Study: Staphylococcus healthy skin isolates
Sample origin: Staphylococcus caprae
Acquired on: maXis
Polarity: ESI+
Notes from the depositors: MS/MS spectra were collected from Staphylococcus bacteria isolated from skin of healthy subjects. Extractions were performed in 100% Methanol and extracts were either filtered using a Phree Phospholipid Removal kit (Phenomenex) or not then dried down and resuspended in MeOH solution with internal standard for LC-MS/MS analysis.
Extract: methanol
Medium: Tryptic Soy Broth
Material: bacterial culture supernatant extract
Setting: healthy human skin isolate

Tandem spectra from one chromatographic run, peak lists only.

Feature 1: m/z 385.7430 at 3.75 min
86.0964 | 17,
116.0456 | 10,
120.0804 | 100,
132.0708 | 11,
132.1031 | 83,
155.0810 | 10,
171.1469 | 57,
174.1190 | 12,
187.1019 | 21,
193.0991 | 12,
195.1108 | 20,
197.1256 | 19,
199.1446 | 50,
200.1466 | 13,
212.1366 | 26,
215.1451 | 10,
217.1317 | 16,
245.1249 | 16,
253.1859 | 10,
267.0368 | 10,
279.1656 | 19,
280.2057 | 14,
296.2021 | 15,
298.2147 | 38,
299.2097 | 23,
324.1937 | 10,
342.1787 | 40,
343.1815 | 16

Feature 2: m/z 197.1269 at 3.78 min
98.0571 | 5,
123.0904 | 9,
125.1256 | 7,
136.1012 | 4,
138.0517 | 6,
149.1039 | 14,
153.0628 | 4,
154.0639 | 6,
169.1301 | 13,
170.1195 | 6,
180.1055 | 6,
182.0937 | 6,
197.1254 | 100

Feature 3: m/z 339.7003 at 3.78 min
86.0929 | 8,
116.0711 | 100,
117.0815 | 17,
132.1005 | 24,
167.0917 | 11,
174.1287 | 18,
179.1116 | 11,
209.1167 | 14,
211.1281 | 13,
212.0923 | 8,
212.1204 | 53,
218.1255 | 12,
237.1953 | 18,
240.1074 | 12,
244.1346 | 19,
245.1446 | 20,
262.0873 | 12,
269.2079 | 11,
288.0882 | 21,
308.1717 | 21,
324.2188 | 18,
324.9923 | 10,
325.1458 | 24,
325.2010 | 13,
326.2032 | 11,
335.0763 | 11,
336.1668 | 18,
337.2049 | 9

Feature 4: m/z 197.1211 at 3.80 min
98.0617 | 62,
141.1429 | 51,
169.1333 | 100,
178.1103 | 37

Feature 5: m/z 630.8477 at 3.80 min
116.0707 | 18,
171.1527 | 7,
183.1479 | 10,
187.1066 | 25,
188.1138 | 7,
203.1194 | 14,
215.1019 | 17,
217.1287 | 7,
227.1003 | 12,
229.1188 | 19,
229.1510 | 100,
230.1633 | 12,
231.1178 | 9,
232.1201 | 8,
244.1236 | 10,
245.1306 | 12,
251.1518 | 9,
279.1467 | 9,
326.2074 | 8,
330.1866 | 21,
342.1865 | 8,
344.1823 | 47,
455.2527 | 9,
487.2702 | 10,
583.3323 | 9,
608.3025 | 8,
629.3262 | 11,
630.8447 | 12

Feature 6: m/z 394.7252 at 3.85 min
86.0960 | 6,
116.0727 | 7,
166.0816 | 7,
168.0832 | 6,
180.0706 | 8,
194.1189 | 29,
200.1089 | 8,
207.1006 | 7,
208.7562 | 7,
223.1063 | 6,
223.1427 | 100,
224.1487 | 8,
229.1598 | 19,
236.1186 | 6,
239.9911 | 8,
254.0614 | 6,
264.1334 | 8,
266.1314 | 6,
269.1432 | 34,
279.1329 | 58,
280.1387 | 6,
283.1342 | 7,
312.1994 | 10,
316.1638 | 11,
346.1804 | 7,
350.1969 | 15,
363.1925 | 8,
378.2070 | 8

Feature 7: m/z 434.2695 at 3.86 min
86.0950 | 25,
116.0653 | 8,
120.0799 | 8,
132.1036 | 63,
133.1038 | 19,
169.1338 | 53,
195.1159 | 13,
197.1259 | 64,
198.1281 | 16,
217.1323 | 11,
229.1545 | 23,
263.1399 | 9,
266.1907 | 8,
279.1679 | 31,
294.1789 | 21,
295.1850 | 17,
296.1939 | 62,
297.2007 | 11,
342.1791 | 33,
367.2723 | 32,
376.2199 | 13,
393.2443 | 34,
394.2599 | 11,
395.2628 | 100,
396.2599 | 13,
397.2300 | 9,
397.2627 | 10,
434.2696 | 9

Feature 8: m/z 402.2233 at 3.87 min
116.0713 | 12,
145.0382 | 15,
146.0380 | 17,
155.1178 | 17,
167.1143 | 21,
175.1145 | 16,
197.1206 | 17,
201.1313 | 22,
211.1368 | 18,
213.1339 | 19,
223.1806 | 16,
225.1790 | 21,
228.0835 | 13,
241.1952 | 18,
243.1310 | 60,
244.1301 | 17,
268.1690 | 23,
273.1046 | 18,
283.2145 | 11,
284.1334 | 22,
291.1042 | 18,
306.1302 | 12,
312.1776 | 21,
358.1997 | 13,
372.1695 | 14,
375.1320 | 17,
400.2468 | 13,
402.2282 | 100

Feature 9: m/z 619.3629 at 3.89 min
185.1656 | 42,
195.1109 | 24,
199.1053 | 39,
211.1525 | 22,
213.1590 | 83,
217.1345 | 36,
227.0957 | 41,
229.1496 | 37,
230.1077 | 18,
245.1118 | 47,
286.1237 | 19,
287.9425 | 24,
312.1824 | 19,
312.2250 | 100,
313.2149 | 21,
342.1807 | 19,
344.1790 | 85,
358.1991 | 22,
380.1627 | 21,
427.2836 | 19,
441.2429 | 18,
454.2284 | 25,
455.2641 | 20,
456.2688 | 24,
472.2844 | 30,
486.2617 | 20,
555.3276 | 24,
583.3352 | 45

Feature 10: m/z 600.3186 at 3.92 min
86.0935 | 23,
116.0705 | 31,
183.1518 | 25,
211.1409 | 38,
213.1310 | 29,
227.0937 | 24,
229.1539 | 100,
236.1223 | 28,
245.1385 | 41,
246.1245 | 23,
247.1160 | 73,
248.1138 | 24,
254.1041 | 23,
261.1448 | 33,
263.0969 | 27,
263.1384 | 67,
270.1299 | 25,
275.1123 | 66,
279.1487 | 23,
345.1670 | 27,
360.1917 | 51,
372.1632 | 41,
383.2300 | 27,
464.2600 | 22,
485.2585 | 29,
509.1701 | 26,
514.2169 | 25,
600.3217 | 45

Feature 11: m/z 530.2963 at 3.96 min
106.0513 | 10,
155.0885 | 14,
197.0588 | 10,
215.1380 | 18,
218.1064 | 11,
223.0998 | 10,
229.1532 | 100,
244.1152 | 13,
246.1382 | 10,
247.0976 | 10,
255.1253 | 14,
256.1143 | 18,
257.1689 | 13,
279.1582 | 10,
283.1075 | 26,
284.2041 | 10,
288.1393 | 11,
311.2174 | 11,
321.1416 | 14,
326.2079 | 12,
328.1592 | 10,
343.1607 | 11,
360.1812 | 11,
380.1674 | 12,
414.1839 | 10,
424.1306 | 10,
510.2068 | 13,
530.3011 | 56

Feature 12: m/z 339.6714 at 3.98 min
86.0925 | 24,
116.0719 | 100,
128.0453 | 23,
179.1168 | 21,
221.1319 | 45,
231.1292 | 45,
234.8324 | 11,
243.0631 | 15,
244.1307 | 11,
247.1808 | 18,
250.0378 | 22,
251.1306 | 16,
254.0934 | 19,
258.0436 | 32,
266.1107 | 26,
269.0800 | 32,
271.1438 | 25,
286.1673 | 20,
292.1438 | 25,
296.0263 | 20,
299.1787 | 30,
301.1897 | 15,
307.1492 | 28,
308.1355 | 22,
319.2336 | 13,
325.1387 | 88,
328.1353 | 18,
338.1688 | 11

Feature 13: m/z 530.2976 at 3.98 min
86.0977 | 14,
116.0730 | 24,
117.0754 | 18,
131.0524 | 12,
155.0426 | 12,
155.0815 | 20,
167.0593 | 10,
204.0644 | 11,
212.0810 | 12,
213.1575 | 19,
215.1354 | 20,
216.1418 | 13,
223.1206 | 10,
229.1505 | 100,
230.1559 | 10,
235.1048 | 12,
238.1393 | 10,
251.0503 | 11,
252.1304 | 12,
255.1010 | 21,
283.1000 | 14,
284.1103 | 17,
302.1617 | 10,
306.1415 | 10,
327.2136 | 14,
376.2240 | 10,
468.2420 | 10,
530.3019 | 57

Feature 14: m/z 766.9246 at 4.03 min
169.1360 | 18,
195.0741 | 9,
197.1261 | 11,
199.1074 | 17,
209.0920 | 9,
217.1355 | 11,
227.1037 | 26,
245.1227 | 18,
247.1299 | 9,
266.1112 | 10,
292.1253 | 18,
310.1406 | 26,
342.1827 | 22,
344.1809 | 100,
345.1853 | 29,
381.2142 | 21,
382.2175 | 10,
409.2078 | 70,
410.2065 | 17,
455.2629 | 20,
472.2948 | 10,
480.2911 | 11,
508.2675 | 37,
509.2822 | 27,
583.3297 | 52,
584.3270 | 23,
607.3381 | 71,
608.3392 | 23

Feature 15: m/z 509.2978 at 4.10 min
116.0730 | 37,
188.0719 | 9,
194.1119 | 13,
203.1098 | 10,
204.1725 | 11,
212.1282 | 13,
227.0943 | 11,
228.1204 | 8,
229.1540 | 47,
230.1208 | 13,
230.1566 | 26,
237.1198 | 13,
244.1070 | 10,
245.1091 | 11,
255.0899 | 10,
281.1097 | 9,
281.1464 | 100,
324.1779 | 10,
326.2092 | 11,
343.1813 | 9,
366.2297 | 17,
394.2107 | 32,
396.2419 | 9,
399.1349 | 11,
399.1836 | 12,
490.2644 | 13,
491.3017 | 11,
509.2991 | 18

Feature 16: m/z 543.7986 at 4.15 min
116.0697 | 100,
117.0729 | 13,
120.0810 | 17,
128.0712 | 13,
164.0674 | 11,
183.1465 | 42,
207.1114 | 18,
212.1354 | 20,
214.0886 | 13,
219.1017 | 18,
229.1540 | 92,
230.0985 | 13,
230.1608 | 28,
231.1233 | 13,
233.1380 | 12,
244.1328 | 39,
245.1383 | 11,
283.1141 | 13,
336.2264 | 11,
342.1614 | 13,
358.1363 | 12,
385.2470 | 14,
409.2024 | 12,
447.2373 | 18,
491.4749 | 11,
505.2562 | 13,
518.3032 | 11,
537.3576 | 14

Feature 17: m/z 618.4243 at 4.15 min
116.0726 | 34,
134.0893 | 38,
147.0928 | 33,
183.1482 | 53,
196.1061 | 38,
199.1093 | 46,
199.1432 | 33,
199.1825 | 34,
227.1046 | 51,
227.1740 | 59,
229.1563 | 100,
244.1183 | 46,
265.1281 | 34,
309.1538 | 34,
331.9401 | 40,
341.1854 | 42,
342.1758 | 50,
360.1972 | 33,
399.2097 | 36,
407.2168 | 34,
418.2165 | 36,
453.3348 | 39,
454.3353 | 35,
455.9906 | 37,
463.2070 | 33,
477.9902 | 39,
616.3745 | 34,
618.4290 | 67

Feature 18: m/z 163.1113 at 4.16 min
107.0485 | 100,
107.1078 | 12,
108.0535 | 58,
135.0801 | 77

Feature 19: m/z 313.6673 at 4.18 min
86.0979 | 18,
116.0736 | 23,
117.0739 | 22,
160.0361 | 24,
161.1340 | 21,
162.0683 | 15,
170.0964 | 23,
173.1191 | 30,
189.1153 | 22,
190.0476 | 16,
200.1654 | 18,
201.0907 | 18,
205.0631 | 11,
212.1261 | 18,
229.1071 | 19,
229.1577 | 15,
231.1523 | 24,
237.0646 | 12,
240.1281 | 10,
254.1074 | 28,
272.1482 | 16,
273.1354 | 100,
274.1125 | 15,
277.2149 | 49,
295.2256 | 32,
301.0994 | 59,
301.1331 | 22,
301.1506 | 20

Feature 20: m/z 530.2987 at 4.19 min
116.0725 | 14,
120.0800 | 25,
138.0675 | 12,
140.1147 | 13,
155.0750 | 16,
177.1179 | 10,
181.1016 | 10,
183.1493 | 12,
209.0548 | 10,
215.1352 | 16,
217.1512 | 12,
226.1784 | 11,
229.1542 | 100,
230.1587 | 10,
231.1496 | 11,
233.0902 | 15,
235.0754 | 11,
247.1662 | 12,
255.1023 | 13,
257.1404 | 11,
263.1478 | 17,
300.0810 | 11,
313.1506 | 13,
357.1801 | 13,
384.1960 | 11,
396.1819 | 12,
396.2076 | 13,
530.2961 | 54

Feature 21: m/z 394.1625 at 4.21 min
131.0529 | 29,
167.0786 | 17,
169.0869 | 14,
197.1273 | 15,
203.1232 | 14,
211.0818 | 12,
225.0803 | 12,
235.0887 | 14,
236.2845 | 12,
243.0869 | 12,
245.0096 | 14,
245.1290 | 13,
258.1237 | 32,
272.1406 | 12,
292.1377 | 15,
304.1297 | 22,
305.1427 | 12,
312.1400 | 17,
316.1387 | 22,
325.1515 | 12,
330.1424 | 24,
331.1460 | 21,
334.0906 | 14,
334.1196 | 21,
334.1497 | 26,
339.0796 | 12,
354.1890 | 14,
394.1615 | 100

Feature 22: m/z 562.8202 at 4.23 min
116.0634 | 18,
118.0823 | 46,
142.8153 | 19,
171.1504 | 40,
182.1318 | 17,
184.1570 | 16,
195.1093 | 22,
199.1389 | 34,
217.1261 | 20,
221.0953 | 24,
229.0981 | 22,
229.1543 | 90,
230.1130 | 61,
243.1081 | 25,
245.1250 | 49,
246.0744 | 20,
247.1433 | 24,
294.1788 | 17,
318.1557 | 16,
326.1495 | 23,
327.1350 | 16,
332.1050 | 16,
344.1811 | 100,
345.1847 | 20,
405.2074 | 16,
455.2768 | 27,
456.2467 | 16,
560.2897 | 20

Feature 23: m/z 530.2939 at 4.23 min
116.0710 | 42,
147.0804 | 14,
166.0746 | 16,
177.1123 | 16,
187.1095 | 15,
199.1087 | 14,
206.1143 | 16,
207.1527 | 18,
221.1355 | 15,
229.1558 | 78,
235.0846 | 15,
235.1133 | 24,
240.1109 | 14,
252.0747 | 17,
257.2086 | 15,
269.1351 | 15,
271.1454 | 37,
299.1207 | 14,
304.1778 | 16,
326.1454 | 16,
327.1499 | 16,
340.1991 | 15,
342.1839 | 19,
356.1479 | 16,
399.2027 | 24,
409.1861 | 16,
507.2638 | 15,
530.2928 | 100

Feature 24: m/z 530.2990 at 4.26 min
116.0753 | 13,
135.0523 | 11,
169.1014 | 16,
175.0765 | 11,
215.1119 | 15,
217.1387 | 13,
227.0571 | 10,
229.1545 | 100,
231.1164 | 12,
234.1322 | 15,
243.1384 | 16,
262.1410 | 12,
263.1066 | 11,
271.1591 | 11,
272.1127 | 16,
274.1511 | 13,
277.0699 | 11,
302.1483 | 17,
319.9403 | 15,
367.1953 | 12,
376.2277 | 16,
396.2393 | 11,
447.2224 | 11,
455.2690 | 11,
527.2868 | 11,
528.2573 | 18,
528.2960 | 12,
530.2975 | 49

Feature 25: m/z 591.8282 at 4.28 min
86.0997 | 15,
120.0819 | 100,
121.0843 | 18,
129.0975 | 15,
147.1024 | 18,
200.1381 | 24,
217.0972 | 15,
229.1584 | 32,
230.1188 | 14,
235.1118 | 15,
242.1842 | 18,
243.1881 | 17,
245.1152 | 20,
260.1897 | 16,
263.1049 | 41,
263.1396 | 19,
264.1115 | 18,
275.1715 | 15,
275.2016 | 38,
279.1190 | 18,
289.1026 | 36,
307.1096 | 18,
342.1743 | 16,
348.1898 | 18,
376.1825 | 37,
377.1868 | 31,
388.3043 | 14,
489.2642 | 16

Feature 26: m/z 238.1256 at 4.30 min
150.0887 | 3,
163.0369 | 7,
163.0701 | 12,
171.0276 | 4,
177.0721 | 4,
179.0723 | 7,
180.0377 | 5,
206.0983 | 7,
208.0796 | 5,
220.1193 | 4,
238.1255 | 100

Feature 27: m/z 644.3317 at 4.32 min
229.1076 | 7,
229.1544 | 100,
230.1576 | 13,
231.1617 | 5,
244.0970 | 4,
257.1462 | 14,
283.0958 | 4,
340.1854 | 25,
341.1869 | 4,
360.1852 | 5,
380.1510 | 4,
388.1866 | 9,
416.1873 | 10,
417.1855 | 4,
493.2405 | 6,
644.3371 | 25

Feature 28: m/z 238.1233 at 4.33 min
85.1018 | 59,
113.0956 | 89,
197.1246 | 100

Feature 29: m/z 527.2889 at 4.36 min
116.0729 | 21,
118.0761 | 11,
128.1016 | 9,
147.1063 | 10,
154.0933 | 10,
156.0796 | 9,
188.0453 | 14,
200.0677 | 82,
218.0703 | 11,
229.1518 | 100,
236.1061 | 10,
244.1358 | 18,
252.1304 | 12,
261.1294 | 10,
271.0783 | 14,
271.1391 | 42,
294.1897 | 10,
299.0898 | 12,
299.1378 | 58,
302.1529 | 12,
307.1370 | 10,
362.1793 | 11,
377.1866 | 10,
391.0992 | 9,
400.2527 | 10,
413.1748 | 12,
420.2868 | 13,
452.9609 | 12

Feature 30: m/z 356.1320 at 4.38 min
105.0160 | 35,
143.9914 | 29,
167.0668 | 28,
167.1237 | 13,
168.1134 | 14,
209.1273 | 16,
245.1500 | 21,
252.1179 | 40,
253.1102 | 17,
260.1761 | 31,
264.1214 | 38,
272.9924 | 25,
275.1206 | 26,
292.1064 | 23,
295.1624 | 12,
307.1354 | 16,
309.1418 | 29,
310.1184 | 100,
317.0464 | 19,
333.9438 | 22,
336.6989 | 48,
338.1078 | 27,
340.2189 | 16,
347.0859 | 16,
348.1076 | 26,
353.1407 | 40,
354.0656 | 20,
354.1635 | 21

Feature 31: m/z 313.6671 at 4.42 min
114.0538 | 31,
116.0697 | 100,
117.0700 | 9,
140.0894 | 13,
140.1029 | 20,
158.1177 | 11,
159.1036 | 16,
183.1472 | 16,
197.1259 | 11,
203.0390 | 8,
204.1135 | 16,
205.0744 | 20,
206.0648 | 9,
220.0843 | 14,
223.0836 | 15,
231.1216 | 27,
231.2085 | 12,
246.1315 | 12,
259.1185 | 15,
273.1352 | 80,
277.1261 | 11,
279.1759 | 13,
295.2079 | 10,
301.1016 | 33,
301.1290 | 52,
302.1013 | 7,
302.1332 | 17,
309.1028 | 12

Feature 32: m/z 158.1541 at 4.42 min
158.0320 | 19,
158.0558 | 42,
158.0932 | 15,
158.1097 | 13,
158.1544 | 100

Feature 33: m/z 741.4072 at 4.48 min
86.0929 | 14,
120.0827 | 50,
121.0823 | 15,
195.1053 | 12,
222.1275 | 13,
222.1606 | 20,
229.1240 | 15,
233.1618 | 19,
235.1114 | 22,
238.1526 | 18,
257.1948 | 38,
261.1514 | 15,
263.1010 | 28,
274.1252 | 13,
307.1111 | 73,
308.1091 | 24,
308.1931 | 15,
376.1960 | 41,
377.1864 | 24,
392.1950 | 30,
420.1913 | 32,
427.2737 | 15,
447.2489 | 19,
574.3478 | 36,
687.4509 | 23,
713.8312 | 12,
739.3414 | 17,
741.4068 | 100

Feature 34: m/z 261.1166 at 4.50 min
91.0516 | 20,
140.1228 | 10,
140.9088 | 6,
183.1777 | 15,
209.0798 | 17,
212.9944 | 18,
214.0867 | 13,
219.1116 | 15,
225.1879 | 14,
229.0355 | 16,
261.1142 | 100

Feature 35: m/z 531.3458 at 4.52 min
116.0713 | 22,
120.0833 | 26,
169.0934 | 29,
193.1293 | 21,
212.1454 | 23,
217.1288 | 29,
219.1285 | 29,
229.1524 | 100,
230.1201 | 24,
235.1119 | 57,
244.1521 | 26,
255.0616 | 19,
268.2512 | 21,
269.0308 | 21,
283.1045 | 42,
298.1951 | 21,
299.0907 | 20,
299.1941 | 19,
313.1536 | 19,
316.1498 | 22,
318.1435 | 28,
323.1763 | 28,
327.2083 | 20,
354.2494 | 27,
368.6735 | 22,
399.1970 | 26,
406.2942 | 21,
430.1904 | 24

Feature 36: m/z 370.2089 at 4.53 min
132.0999 | 10,
143.1304 | 4,
160.0446 | 6,
178.0603 | 17,
183.1438 | 9,
188.0446 | 5,
189.0505 | 6,
206.0624 | 27,
211.1425 | 10,
217.0710 | 9,
229.1530 | 59,
230.1550 | 20,
231.0700 | 4,
241.0813 | 5,
255.1066 | 6,
273.1359 | 100,
274.1374 | 7,
301.1282 | 41,
302.1308 | 14,
303.1227 | 5,
308.1317 | 4,
355.1212 | 5,
368.1472 | 5,
368.2036 | 5

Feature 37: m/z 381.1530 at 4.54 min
105.0313 | 20,
118.0710 | 23,
129.0719 | 20,
163.0654 | 11,
188.0468 | 11,
206.0122 | 25,
206.0633 | 16,
207.0679 | 29,
229.0993 | 13,
244.1198 | 13,
251.1351 | 13,
266.1405 | 15,
268.1556 | 18,
272.1754 | 15,
273.1081 | 11,
273.1412 | 29,
274.1481 | 13,
282.1001 | 21,
296.1199 | 16,
298.1261 | 18,
304.1416 | 12,
337.0673 | 14,
339.9825 | 14,
343.0807 | 12,
344.1871 | 18,
348.1839 | 27,
362.1733 | 12,
381.1548 | 100

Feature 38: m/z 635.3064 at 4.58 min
116.0697 | 21,
229.1510 | 6,
230.1574 | 5,
233.1342 | 7,
261.1238 | 11,
261.1663 | 5,
357.1778 | 100,
358.1851 | 26,
376.1249 | 4,
376.1888 | 14,
377.1791 | 4,
439.3177 | 4,
492.2514 | 10,
520.2438 | 100,
521.1942 | 7,
521.2402 | 17,
522.2527 | 4,
635.3076 | 34

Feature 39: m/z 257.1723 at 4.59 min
103.0755 | 55,
104.0517 | 47,
117.0832 | 59,
135.0824 | 100,
173.1546 | 51,
197.1077 | 41,
197.1307 | 42,
227.1454 | 31,
240.2626 | 23,
257.1746 | 85

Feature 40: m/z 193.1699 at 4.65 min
156.1393 | 7,
157.0612 | 10,
162.1019 | 9,
174.1471 | 3,
178.0579 | 6,
193.1670 | 100

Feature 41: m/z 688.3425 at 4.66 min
116.0648 | 18,
141.0730 | 16,
166.1161 | 21,
178.1415 | 16,
183.1463 | 71,
211.1436 | 37,
215.0871 | 18,
229.1519 | 20,
230.1456 | 26,
240.0754 | 24,
250.0501 | 15,
263.1418 | 23,
268.0770 | 25,
326.2066 | 100,
327.2137 | 23,
335.1470 | 81,
336.1466 | 46,
339.1558 | 15,
344.1879 | 22,
363.1444 | 45,
440.2404 | 26,
460.1849 | 17,
461.1999 | 21,
485.0262 | 16,
573.2761 | 26,
573.3185 | 18,
574.2775 | 34,
629.1686 | 17

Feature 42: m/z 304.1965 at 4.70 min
151.0667 | 15,
178.1068 | 16,
239.1064 | 14,
241.8748 | 5,
245.0774 | 100,
246.0859 | 22,
248.1367 | 20,
249.1395 | 10,
267.1903 | 4,
276.1705 | 10,
291.1815 | 14

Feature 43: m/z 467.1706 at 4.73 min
112.0875 | 12,
235.1064 | 13,
236.1385 | 6,
244.9994 | 8,
245.0802 | 100,
248.0929 | 9,
277.1197 | 7,
303.0605 | 12,
308.2108 | 11,
319.1722 | 8,
325.1536 | 7,
348.1669 | 7,
363.1200 | 5,
385.1394 | 6,
388.1578 | 7,
431.2230 | 7,
465.2239 | 4

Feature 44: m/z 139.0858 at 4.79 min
95.0637 | 14,
109.0738 | 13,
121.0735 | 42,
139.0841 | 100

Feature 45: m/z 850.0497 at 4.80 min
175.9871 | 6,
194.1442 | 5,
199.1059 | 5,
208.9644 | 5,
228.9250 | 6,
229.1526 | 7,
232.9184 | 10,
236.9649 | 5,
243.9485 | 5,
267.9996 | 5,
290.0769 | 5,
299.9492 | 5,
365.0769 | 6,
439.1581 | 7,
450.1986 | 5,
563.9434 | 5,
622.2756 | 5,
655.9838 | 5,
664.2701 | 7,
675.9889 | 6,
731.8718 | 6,
807.9244 | 15,
807.9922 | 100,
808.1359 | 5,
808.7622 | 5,
808.9503 | 6,
809.0106 | 8,
850.0508 | 41

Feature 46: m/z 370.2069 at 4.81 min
116.0771 | 8,
120.0695 | 8,
129.0341 | 7,
179.1077 | 5,
184.1462 | 13,
188.0479 | 21,
206.0250 | 10,
211.1480 | 6,
217.0744 | 7,
224.0867 | 11,
229.1527 | 100,
245.0427 | 7,
254.1145 | 9,
257.1364 | 7,
273.1313 | 34,
274.1445 | 11,
301.1262 | 67,
303.1397 | 6,
306.0779 | 7,
329.1687 | 8,
333.2009 | 4,
337.0497 | 6,
351.2050 | 8

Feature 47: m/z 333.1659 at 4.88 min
84.0446 | 55,
129.1063 | 62,
156.0749 | 36,
174.1238 | 45,
175.1287 | 40,
220.1242 | 86,
220.8512 | 22,
220.9572 | 41,
221.1355 | 100,
233.0672 | 60,
246.0007 | 46,
250.1061 | 48,
254.8737 | 32,
330.6690 | 31

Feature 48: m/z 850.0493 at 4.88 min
151.0508 | 7,
173.9991 | 6,
192.1549 | 7,
212.1551 | 8,
237.9667 | 7,
245.9284 | 11,
256.8712 | 7,
291.0550 | 7,
318.1534 | 8,
331.1836 | 9,
351.8642 | 8,
383.2277 | 7,
431.9395 | 12,
451.9496 | 7,
470.1884 | 7,
500.9882 | 7,
501.0215 | 6,
563.9893 | 7,
583.9606 | 12,
600.2886 | 6,
655.9772 | 8,
675.8890 | 8,
675.9890 | 14,
695.9913 | 7,
705.1848 | 9,
807.9835 | 100,
808.9871 | 17,
850.0530 | 54

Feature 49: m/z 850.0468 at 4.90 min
164.9322 | 9,
207.0404 | 8,
237.9421 | 8,
267.1820 | 8,
288.1306 | 7,
295.1484 | 8,
319.9346 | 8,
348.9790 | 10,
359.0945 | 10,
359.9465 | 7,
394.2102 | 10,
397.0131 | 9,
432.9385 | 11,
440.1219 | 9,
451.9474 | 13,
492.9671 | 8,
523.9437 | 10,
543.9812 | 14,
563.9727 | 25,
565.9840 | 8,
675.8892 | 7,
675.9847 | 22,
807.8674 | 7,
807.9931 | 100,
808.9619 | 16,
809.0159 | 30,
809.9780 | 7,
850.0506 | 79

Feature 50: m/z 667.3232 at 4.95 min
185.0786 | 4,
264.1122 | 45,
265.1124 | 8,
292.1075 | 100,
293.1111 | 22,
294.1170 | 5

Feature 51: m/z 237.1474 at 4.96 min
109.0873 | 18,
163.0788 | 14,
237.1442 | 100
